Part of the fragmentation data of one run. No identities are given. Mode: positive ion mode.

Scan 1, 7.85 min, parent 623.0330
Strong: [331.9536; 393.9704; 413.9776; 415.9744; 455.9898; 475.9952; 477.9901; 540.0059; 558.0187; 623.0312]

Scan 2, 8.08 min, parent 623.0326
Strong: [331.9536; 393.9703; 413.9786; 415.9738; 455.9873; 475.9931; 477.9893; 540.0063; 558.0164; 623.0314]

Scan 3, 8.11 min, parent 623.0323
Strong: [331.9540; 393.9708; 413.9752; 415.9731; 455.9885; 475.9931; 477.9895; 540.0057; 558.0164; 623.0304]

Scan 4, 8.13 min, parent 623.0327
Strong: [331.9530; 393.9716; 413.9769; 415.9732; 455.9862; 475.9932; 477.9892; 540.0054; 558.0159; 623.0318]

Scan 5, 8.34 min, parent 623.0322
Strong: [351.9599; 393.9708; 455.9890; 475.9941; 477.9888; 540.0071; 558.0154; 623.0304]
Weak: [413.9750; 415.9713]

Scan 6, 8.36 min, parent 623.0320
Strong: [331.9534; 393.9707; 413.9779; 415.9713; 455.9883; 475.9938; 477.9894; 540.0062; 558.0172; 623.0320]

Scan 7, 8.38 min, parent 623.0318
Strong: [331.9551; 393.9711; 413.9792; 415.9723; 455.9892; 475.9930; 477.9906; 540.0064; 558.0162; 623.0317]

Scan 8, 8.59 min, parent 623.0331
Strong: [289.9429; 331.9542; 393.9697; 413.9763; 455.9901; 475.9942; 477.9896; 540.0068; 558.0168; 623.0316]

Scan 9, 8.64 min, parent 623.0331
Strong: [351.9605; 393.9712; 413.9775; 415.9726; 455.9880; 475.9948; 477.9896; 540.0073; 558.0183; 623.0323]

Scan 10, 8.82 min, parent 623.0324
Strong: [331.9539; 351.9591; 393.9715; 413.9766; 455.9883; 475.9945; 477.9908; 540.0071; 558.0153; 623.0300]

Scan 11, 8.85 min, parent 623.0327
Strong: [351.9611; 393.9706; 413.9762; 455.9887; 475.9936; 477.9902; 540.0057; 558.0156; 623.0324]
Weak: [289.9428]

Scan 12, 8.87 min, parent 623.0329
Strong: [331.9530; 393.9715; 413.9785; 455.9895; 475.9929; 477.9899; 540.0077; 558.0165; 623.0312]
Weak: [351.9615]

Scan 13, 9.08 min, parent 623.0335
Strong: [331.9546; 393.9702; 413.9771; 415.9739; 455.9890; 475.9970; 477.9891; 540.0069; 558.0168; 623.0316]

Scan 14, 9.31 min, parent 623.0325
Strong: [331.9543; 393.9695; 413.9771; 455.9865; 475.9935; 477.9915; 540.0070; 558.0178; 623.0303]
Weak: [415.9720]

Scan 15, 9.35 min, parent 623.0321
Strong: [331.9541; 393.9714; 413.9778; 455.9872; 475.9937; 477.9913; 540.0069; 558.0169; 623.0319]
Weak: [289.9436]

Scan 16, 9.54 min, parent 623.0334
Strong: [331.9535; 393.9706; 413.9767; 415.9714; 455.9870; 475.9940; 477.9901; 540.0062; 558.0156; 623.0311]

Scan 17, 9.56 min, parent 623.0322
Strong: [331.9551; 393.9714; 413.9772; 455.9882; 475.9944; 477.9899; 540.0071; 558.0166; 623.0304]
Weak: [415.9737]

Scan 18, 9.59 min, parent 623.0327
Strong: [331.9541; 393.9709; 413.9773; 415.9727; 455.9877; 475.9933; 477.9896; 540.0063; 558.0168; 623.0316]

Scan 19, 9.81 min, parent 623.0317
Strong: [331.9525; 351.9603; 393.9699; 413.9746; 455.9861; 475.9940; 477.9897; 540.0057; 558.0158; 623.0308]

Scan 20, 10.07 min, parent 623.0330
Strong: [331.9539; 393.9700; 413.9766; 455.9885; 475.9934; 477.9896; 540.0052; 558.0195; 623.0308]
Weak: [289.9422]

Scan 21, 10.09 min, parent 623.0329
Strong: [331.9536; 393.9710; 413.9784; 415.9713; 455.9866; 475.9941; 477.9891; 540.0057; 558.0162; 623.0315]

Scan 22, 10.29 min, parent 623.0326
Strong: [331.9526; 393.9691; 413.9775; 415.9725; 455.9867; 475.9934; 477.9893; 540.0070; 558.0164; 623.0310]

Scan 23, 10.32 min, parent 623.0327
Strong: [331.9536; 393.9718; 413.9768; 455.9858; 475.9938; 477.9889; 540.0063; 558.0173; 623.0309]
Weak: [415.9715]

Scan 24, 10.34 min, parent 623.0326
Strong: [331.9540; 393.9704; 413.9772; 415.9710; 455.9882; 475.9941; 477.9901; 540.0059; 558.0182; 623.0323]

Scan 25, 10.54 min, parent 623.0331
Strong: [331.9531; 393.9697; 413.9774; 415.9713; 455.9868; 475.9944; 477.9893; 540.0063; 558.0148; 623.0309]

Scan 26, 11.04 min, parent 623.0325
Strong: [331.9535; 393.9700; 413.9769; 455.9891; 475.9944; 477.9898; 540.0062; 558.0156; 623.0316]
Weak: [415.9718]

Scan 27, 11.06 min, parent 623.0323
Strong: [331.9534; 393.9710; 413.9757; 415.9720; 455.9873; 475.9940; 477.9898; 540.0071; 558.0174; 623.0316]

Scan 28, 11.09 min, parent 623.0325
Strong: [331.9527; 393.9713; 413.9766; 455.9874; 475.9942; 477.9889; 540.0078; 558.0159; 623.0316]
Weak: [351.9592]

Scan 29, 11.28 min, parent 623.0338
Strong: [331.9541; 351.9588; 393.9725; 415.9734; 455.9878; 475.9923; 477.9895; 540.0055; 558.0156; 623.0314]

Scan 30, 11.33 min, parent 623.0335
Strong: [331.9539; 393.9711; 455.9859; 475.9924; 477.9903; 540.0065; 558.0154; 623.0303]
Weak: [413.9762; 415.9723]

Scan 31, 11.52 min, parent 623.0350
Strong: [331.9529; 393.9710; 413.9757; 415.9740; 455.9865; 475.9936; 477.9883; 540.0062; 558.0151; 623.0303]

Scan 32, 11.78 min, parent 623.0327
Strong: [331.9539; 393.9714; 413.9780; 415.9704; 455.9858; 475.9944; 477.9905; 540.0062; 558.0176; 623.0317]

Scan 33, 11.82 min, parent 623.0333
Strong: [331.9546; 393.9714; 413.9774; 415.9734; 455.9861; 475.9939; 477.9899; 540.0064; 558.0165; 623.0312]

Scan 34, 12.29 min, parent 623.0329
Strong: [331.9528; 393.9709; 455.9876; 475.9945; 477.9897; 540.0059; 558.0175; 623.0330]
Weak: [413.9746; 415.9725]

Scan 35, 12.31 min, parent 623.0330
Strong: [331.9543; 351.9606; 393.9727; 413.9759; 455.9855; 475.9942; 477.9901; 540.0064; 558.0173; 623.0319]

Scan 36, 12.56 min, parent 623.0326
Strong: [331.9552; 393.9701; 413.9767; 475.9926; 477.9886; 540.0063; 558.0197; 623.0308]
Weak: [351.9588; 455.9865]

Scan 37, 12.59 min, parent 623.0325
Strong: [331.9536; 393.9710; 413.9772; 415.9734; 455.9882; 475.9945; 477.9922; 540.0060; 558.0145; 623.0294]

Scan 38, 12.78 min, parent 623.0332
Strong: [331.9523; 393.9706; 413.9763; 475.9944; 477.9928; 540.0046; 558.0148; 623.0315]
Weak: [415.9725; 455.9881]

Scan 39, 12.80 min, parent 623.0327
Strong: [331.9543; 393.9717; 413.9786; 455.9880; 475.9954; 477.9907; 540.0068; 558.0155; 623.0308]
Weak: [289.9431]

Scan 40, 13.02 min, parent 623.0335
Strong: [331.9546; 393.9713; 413.9759; 415.9712; 455.9867; 475.9946; 477.9889; 540.0067; 558.0170; 623.0310]

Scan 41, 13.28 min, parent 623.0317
Strong: [393.9709; 413.9767; 455.9896; 475.9926; 477.9883; 540.0065; 558.0162; 623.0304]
Weak: [331.9554; 351.9608]

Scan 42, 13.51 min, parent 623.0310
Strong: [289.9441; 331.9528; 393.9691; 413.9765; 455.9877; 475.9950; 477.9903; 540.0063; 558.0163; 623.0321]

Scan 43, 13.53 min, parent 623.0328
Strong: [331.9537; 393.9720; 455.9867; 475.9936; 477.9890; 540.0069; 558.0168; 623.0320]
Weak: [413.9769; 415.9728]

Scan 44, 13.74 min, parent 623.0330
Strong: [331.9556; 393.9705; 413.9769; 415.9718; 455.9854; 475.9930; 477.9891; 540.0074; 558.0145; 623.0305]

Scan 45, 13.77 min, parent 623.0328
Strong: [393.9698; 413.9771; 455.9869; 475.9934; 477.9883; 540.0054; 558.0190; 623.0328]
Weak: [331.9541; 415.9732]

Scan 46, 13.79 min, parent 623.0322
Strong: [331.9546; 393.9702; 413.9794; 415.9725; 455.9858; 475.9930; 477.9902; 540.0068; 558.0153; 623.0319]

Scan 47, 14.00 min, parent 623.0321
Strong: [331.9534; 393.9711; 413.9772; 415.9727; 455.9866; 475.9928; 477.9907; 540.0065; 558.0181; 623.0300]

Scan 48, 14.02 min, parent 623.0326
Strong: [331.9531; 393.9697; 455.9906; 475.9954; 477.9894; 540.0042; 623.0297]
Weak: [125.9935; 413.9792; 558.0154]

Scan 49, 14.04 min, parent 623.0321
Strong: [331.9548; 393.9702; 413.9762; 415.9731; 455.9875; 475.9930; 477.9882; 540.0063; 558.0159; 623.0327]

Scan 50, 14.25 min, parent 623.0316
Strong: [331.9541; 393.9708; 413.9752; 415.9731; 455.9872; 475.9932; 477.9911; 540.0047; 558.0154; 623.0320]

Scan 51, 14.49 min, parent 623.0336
Strong: [331.9534; 393.9716; 413.9783; 415.9755; 475.9930; 477.9906; 540.0060; 558.0172; 623.0305]
Weak: [289.9423]

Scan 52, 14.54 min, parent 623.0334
Strong: [331.9532; 393.9705; 413.9788; 475.9939; 477.9901; 540.0068; 558.0179; 623.0309]
Weak: [415.9749; 455.9841]

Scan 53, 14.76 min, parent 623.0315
Strong: [331.9537; 393.9719; 413.9784; 415.9742; 455.9861; 475.9941; 477.9885; 540.0065; 558.0173; 623.0323]

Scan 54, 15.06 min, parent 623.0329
Strong: [331.9534; 393.9713; 413.9797; 415.9728; 455.9890; 475.9916; 477.9896; 540.0063; 558.0159; 623.0325]

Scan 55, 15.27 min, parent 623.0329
Strong: [331.9557; 351.9601; 393.9713; 413.9744; 455.9887; 475.9948; 477.9890; 540.0059; 558.0215; 623.0305]

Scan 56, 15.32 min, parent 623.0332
Strong: [331.9537; 393.9716; 413.9763; 415.9752; 455.9868; 475.9946; 477.9880; 540.0063; 558.0140; 623.0310]

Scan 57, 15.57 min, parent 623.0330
Strong: [331.9541; 393.9721; 413.9757; 455.9875; 475.9915; 477.9894; 540.0068; 558.0170; 623.0309]
Weak: [290.9286]

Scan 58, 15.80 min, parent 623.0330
Strong: [331.9521; 351.9578; 393.9700; 413.9779; 455.9863; 475.9926; 477.9903; 540.0053; 558.0192; 623.0316]

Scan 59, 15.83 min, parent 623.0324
Strong: [331.9527; 393.9703; 413.9777; 415.9740; 455.9884; 475.9922; 477.9903; 540.0062; 558.0165; 623.0310]

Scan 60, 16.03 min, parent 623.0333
Strong: [331.9523; 393.9713; 413.9777; 415.9753; 455.9870; 475.9955; 477.9909; 540.0063; 558.0153; 623.0319]

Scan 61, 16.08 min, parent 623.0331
Strong: [331.9529; 393.9692; 413.9778; 455.9873; 475.9944; 477.9896; 540.0048; 558.0190; 623.0311]
Weak: [415.9757]

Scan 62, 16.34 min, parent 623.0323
Strong: [331.9547; 393.9704; 413.9783; 415.9717; 455.9878; 475.9937; 477.9913; 540.0057; 558.0151; 623.0311]

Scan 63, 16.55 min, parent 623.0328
Strong: [289.9433; 331.9545; 393.9701; 413.9756; 455.9883; 475.9933; 477.9868; 540.0063; 623.0310]
Weak: [558.0132]

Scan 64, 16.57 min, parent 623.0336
Strong: [393.9684; 477.9911; 540.0068; 558.0150; 623.0307]
Weak: [351.9592; 413.9756; 415.9711; 455.9909; 475.9929]

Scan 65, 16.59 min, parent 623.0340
Strong: [331.9540; 393.9685; 415.9749; 455.9892; 475.9916; 477.9921; 540.0047; 558.0146; 623.0326]
Weak: [333.9490]

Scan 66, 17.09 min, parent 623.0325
Strong: [269.9364; 331.9535; 393.9709; 413.9771; 455.9863; 475.9937; 477.9879; 540.0054; 558.0151; 623.0327]

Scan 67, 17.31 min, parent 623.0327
Strong: [393.9702; 413.9763; 455.9862; 475.9917; 477.9906; 540.0040; 558.0177; 623.0316]
Weak: [351.9602]

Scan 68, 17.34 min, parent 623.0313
Strong: [289.9445; 331.9535; 393.9725; 413.9768; 455.9886; 475.9912; 477.9926; 540.0072; 558.0186; 623.0333]

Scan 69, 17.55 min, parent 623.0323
Strong: [351.9587; 393.9706; 413.9756; 475.9937; 477.9890; 540.0049; 558.0170; 623.0317]

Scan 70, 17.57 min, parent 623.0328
Strong: [289.9434; 331.9526; 393.9713; 413.9766; 415.9713; 475.9926; 477.9884; 540.0046; 558.0168; 623.0309]

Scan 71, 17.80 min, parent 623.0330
Strong: [393.9706; 415.9739; 455.9887; 475.9969; 477.9902; 540.0046; 558.0176; 623.0289]

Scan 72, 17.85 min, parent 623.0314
Strong: [331.9559; 393.9696; 413.9738; 455.9854; 475.9962; 477.9900; 540.0046; 558.0184; 623.0326]

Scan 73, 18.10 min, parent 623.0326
Strong: [289.9413; 331.9548; 351.9587; 393.9713; 413.9756; 475.9937; 477.9898; 540.0040; 623.0325]

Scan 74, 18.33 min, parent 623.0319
Strong: [393.9708; 413.9770; 455.9874; 475.9933; 477.9898; 540.0071; 623.0316]

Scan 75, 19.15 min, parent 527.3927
Strong: [525.2872; 527.3907]
Weak: [90.9758; 243.1196]

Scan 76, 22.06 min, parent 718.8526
Strong: [174.9531; 200.9523; 242.9409; 310.9288]
Weak: [64.9772; 90.9761; 158.9644; 216.9415; 226.9512; 378.9171]

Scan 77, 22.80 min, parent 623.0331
Strong: [125.9913; 331.9541; 393.9714; 455.9895; 475.9937; 477.9911; 540.0080; 623.0307]

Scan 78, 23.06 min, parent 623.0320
Strong: [393.9702; 415.9721; 455.9879; 475.9928; 477.9879; 540.0059; 558.0193; 623.0308]
Weak: [331.9563; 413.9770]

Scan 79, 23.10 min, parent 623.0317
Strong: [331.9536; 393.9704; 413.9770; 455.9883; 475.9931; 477.9907; 540.0076; 558.0152; 623.0329]
Weak: [351.9596]

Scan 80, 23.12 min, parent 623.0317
Strong: [331.9542; 393.9701; 413.9775; 455.9868; 475.9934; 477.9890; 540.0059; 558.0159; 623.0312]
Weak: [415.9714]

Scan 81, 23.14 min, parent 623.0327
Strong: [393.9732; 455.9898; 475.9947; 477.9890; 540.0046; 558.0152; 623.0309]
Weak: [331.9534; 413.9767; 415.9710]

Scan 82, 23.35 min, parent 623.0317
Strong: [331.9535; 351.9608; 393.9702; 413.9774; 455.9870; 475.9948; 477.9889; 540.0062; 558.0168; 623.0321]

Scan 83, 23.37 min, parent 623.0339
Strong: [331.9543; 351.9613; 393.9709; 413.9784; 455.9878; 475.9948; 477.9895; 540.0065; 558.0181; 623.0339]

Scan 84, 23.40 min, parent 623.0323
Strong: [331.9536; 393.9710; 413.9788; 415.9726; 455.9887; 475.9948; 477.9892; 540.0061; 558.0188; 623.0320]

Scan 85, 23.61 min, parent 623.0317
Strong: [331.9543; 393.9712; 413.9771; 415.9717; 455.9878; 475.9945; 477.9892; 540.0074; 558.0182; 623.0311]

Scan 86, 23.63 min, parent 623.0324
Strong: [331.9530; 351.9603; 393.9713; 415.9716; 455.9865; 475.9942; 477.9880; 540.0063; 558.0168; 623.0322]

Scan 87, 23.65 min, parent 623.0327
Strong: [331.9538; 393.9706; 413.9783; 415.9732; 455.9879; 475.9933; 477.9902; 540.0071; 558.0184; 623.0317]

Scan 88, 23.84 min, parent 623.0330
Strong: [331.9540; 393.9710; 413.9766; 415.9726; 455.9889; 475.9941; 477.9902; 540.0059; 558.0172; 623.0323]

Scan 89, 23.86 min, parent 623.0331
Strong: [331.9556; 393.9708; 413.9779; 455.9870; 475.9938; 477.9907; 540.0057; 558.0164; 623.0316]
Weak: [351.9594]

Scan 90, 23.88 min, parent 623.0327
Strong: [331.9542; 393.9711; 413.9769; 415.9715; 455.9885; 475.9949; 477.9899; 540.0062; 558.0175; 623.0323]

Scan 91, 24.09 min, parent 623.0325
Strong: [331.9551; 393.9728; 413.9777; 455.9894; 475.9950; 477.9900; 540.0075; 558.0173; 623.0308]
Weak: [351.9594]

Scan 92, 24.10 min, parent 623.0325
Strong: [331.9543; 393.9704; 413.9807; 455.9889; 475.9936; 477.9896; 540.0069; 558.0167; 623.0305]
Weak: [415.9742]

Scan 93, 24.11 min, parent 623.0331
Strong: [331.9532; 393.9706; 413.9765; 415.9741; 455.9872; 475.9938; 477.9908; 540.0073; 558.0189; 623.0332]

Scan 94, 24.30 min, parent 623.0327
Strong: [289.9435; 331.9532; 393.9711; 413.9766; 455.9886; 475.9943; 477.9917; 540.0078; 558.0162; 623.0306]

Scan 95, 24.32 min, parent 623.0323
Strong: [331.9532; 393.9716; 413.9772; 415.9723; 455.9886; 475.9918; 477.9901; 540.0071; 558.0181; 623.0325]

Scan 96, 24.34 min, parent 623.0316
Strong: [331.9551; 351.9599; 393.9709; 413.9766; 455.9886; 475.9933; 477.9908; 540.0068; 558.0170; 623.0328]

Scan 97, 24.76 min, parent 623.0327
Strong: [331.9540; 393.9699; 413.9762; 455.9854; 475.9930; 477.9892; 540.0063; 558.0180; 623.0305]
Weak: [415.9740]

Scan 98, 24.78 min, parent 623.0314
Strong: [289.9430; 331.9542; 393.9714; 413.9760; 455.9874; 475.9946; 477.9881; 540.0069; 558.0177; 623.0304]

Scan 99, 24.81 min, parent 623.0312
Strong: [351.9599; 393.9705; 413.9798; 415.9725; 455.9875; 475.9954; 477.9873; 540.0065; 558.0150; 623.0319]

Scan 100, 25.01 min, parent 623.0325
Strong: [331.9562; 393.9698; 413.9771; 455.9888; 475.9912; 477.9881; 540.0056; 558.0161; 623.0300]
Weak: [415.9713]

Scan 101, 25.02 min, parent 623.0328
Strong: [331.9553; 393.9704; 413.9779; 415.9712; 455.9874; 475.9943; 477.9903; 540.0069; 558.0166; 623.0320]

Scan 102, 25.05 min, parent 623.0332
Strong: [331.9551; 393.9719; 413.9783; 415.9738; 455.9884; 475.9955; 477.9900; 540.0064; 558.0176; 623.0334]

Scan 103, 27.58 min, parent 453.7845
Strong: [128.9509; 145.9297; 163.9408; 186.9565; 303.8851]
Weak: [143.9592; 204.9655; 262.8584; 280.8668; 453.7853]

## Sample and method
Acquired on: impact II
Method: positive mode, impact II
Run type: blank
Dataset: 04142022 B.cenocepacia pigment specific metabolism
